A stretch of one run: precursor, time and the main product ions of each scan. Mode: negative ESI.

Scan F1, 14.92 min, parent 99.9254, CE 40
74.0574 1; 83.9304 1; 97.9311 7; 99.9258 100

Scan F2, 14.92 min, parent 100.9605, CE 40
83.9304 6; 100.9608 100

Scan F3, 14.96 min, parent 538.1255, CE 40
62.9449 16; 92.0845 19; 99.9258 100; 113.8942 16; 474.1345 22

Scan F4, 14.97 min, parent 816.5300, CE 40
78.9586 40; 80.8832 22; 92.0821 30; 92.0862 39; 107.9381 26; 130.0808 26; 255.2333 94; 288.7166 26; 303.2315 100; 404.8564 24; 466.1137 25; 652.5954 30; 766.5396 29; 766.6879 24

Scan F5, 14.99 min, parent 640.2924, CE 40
92.0832 1; 99.9258 6; 116.9285 100; 117.9290 1; 135.1781 1; 467.7858 1

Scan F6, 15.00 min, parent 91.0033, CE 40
51.0231 36; 58.5530 42; 63.4271 39; 65.0139 100; 80.4372 41

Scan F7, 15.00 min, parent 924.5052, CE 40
86.9119 1; 99.9255 6; 108.1085 2; 116.9286 100; 184.0382 2; 196.0268 2; 256.8753 2; 314.8611 2; 345.6981 2; 620.8661 2

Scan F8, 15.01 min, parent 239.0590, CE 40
74.9902 15; 91.0218 15; 92.0831 4; 93.0014 5; 104.1121 3; 116.9286 6; 124.9065 3; 149.0096 7; 206.9971 4; 213.2730 3; 223.0293 100

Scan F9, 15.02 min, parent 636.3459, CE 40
60.9010 16; 69.0343 24; 72.0278 19; 83.0011 19; 112.9856 100; 567.6744 22

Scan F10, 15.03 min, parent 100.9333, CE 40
83.9304 2; 92.0805 1; 92.0869 2; 100.9334 100

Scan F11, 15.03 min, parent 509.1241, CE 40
92.0808 66; 92.0867 100; 99.9258 96; 100.9334 16; 102.9284 17; 172.9162 17; 177.9393 39; 509.1241 41

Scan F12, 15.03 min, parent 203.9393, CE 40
79.5450 11; 94.8371 10; 106.0412 100

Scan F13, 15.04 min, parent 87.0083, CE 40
55.5897 23; 69.4273 18; 75.5148 17; 79.4697 17; 87.0084 100

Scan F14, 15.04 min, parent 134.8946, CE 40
99.9257 7; 134.8946 100

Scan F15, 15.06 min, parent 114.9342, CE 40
97.9311 35; 114.9342 100

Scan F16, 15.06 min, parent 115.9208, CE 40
89.0141 2; 97.9311 9; 99.9258 100

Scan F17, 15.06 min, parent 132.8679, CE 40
65.0139 3; 86.9260 1; 91.0297 1; 106.0413 1; 132.8680 100

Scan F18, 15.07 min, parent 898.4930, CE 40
92.0840 6; 99.9258 7; 112.9856 3; 116.9286 100

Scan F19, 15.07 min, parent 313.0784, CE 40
73.8988 6; 74.9903 41; 91.0218 100; 92.0860 11; 93.0012 42; 100.9338 6; 116.9286 6; 251.9055 6

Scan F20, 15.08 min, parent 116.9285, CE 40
92.0828 2; 99.9258 35; 100.9258 1; 116.9286 100

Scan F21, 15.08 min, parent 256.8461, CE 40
92.0823 5; 99.9259 9; 116.9287 100; 117.9290 1

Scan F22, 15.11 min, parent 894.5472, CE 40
76.0509 6; 83.8853 6; 92.0811 43; 92.0876 30; 112.9858 100; 192.8873 7; 332.3784 7; 617.9694 7

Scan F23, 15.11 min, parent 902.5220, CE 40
87.0296 1; 92.0845 2; 99.9258 6; 116.9285 100; 117.9286 1; 485.7461 1; 541.5378 2; 644.5423 1; 787.7724 1

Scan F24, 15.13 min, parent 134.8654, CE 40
99.9257 27; 134.8658 100

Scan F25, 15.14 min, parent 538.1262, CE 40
92.0847 35; 99.9258 100; 111.9865 18; 118.9246 21; 247.7784 19

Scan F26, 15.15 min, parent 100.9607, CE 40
83.9307 5; 100.9608 100

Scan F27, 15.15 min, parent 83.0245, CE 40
66.9588 1; 68.0011 1; 83.0247 100

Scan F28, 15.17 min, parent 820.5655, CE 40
116.9286 24; 124.9332 19; 185.0154 17; 279.2323 100; 283.2629 25; 434.0037 21; 552.5422 20; 656.7111 23; 713.4923 23

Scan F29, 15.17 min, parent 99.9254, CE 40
83.9307 1; 92.0843 1; 97.9311 7; 99.9255 100

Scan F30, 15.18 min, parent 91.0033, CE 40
52.2660 23; 53.4691 24; 54.3319 31; 60.1320 24; 61.2825 26; 65.0139 100; 69.6895 26; 78.4370 27; 80.7413 27

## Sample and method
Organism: Canis lupus familiaris
Instrument: Thermo Q Exactive Orbitrap
Material: serum
Sample: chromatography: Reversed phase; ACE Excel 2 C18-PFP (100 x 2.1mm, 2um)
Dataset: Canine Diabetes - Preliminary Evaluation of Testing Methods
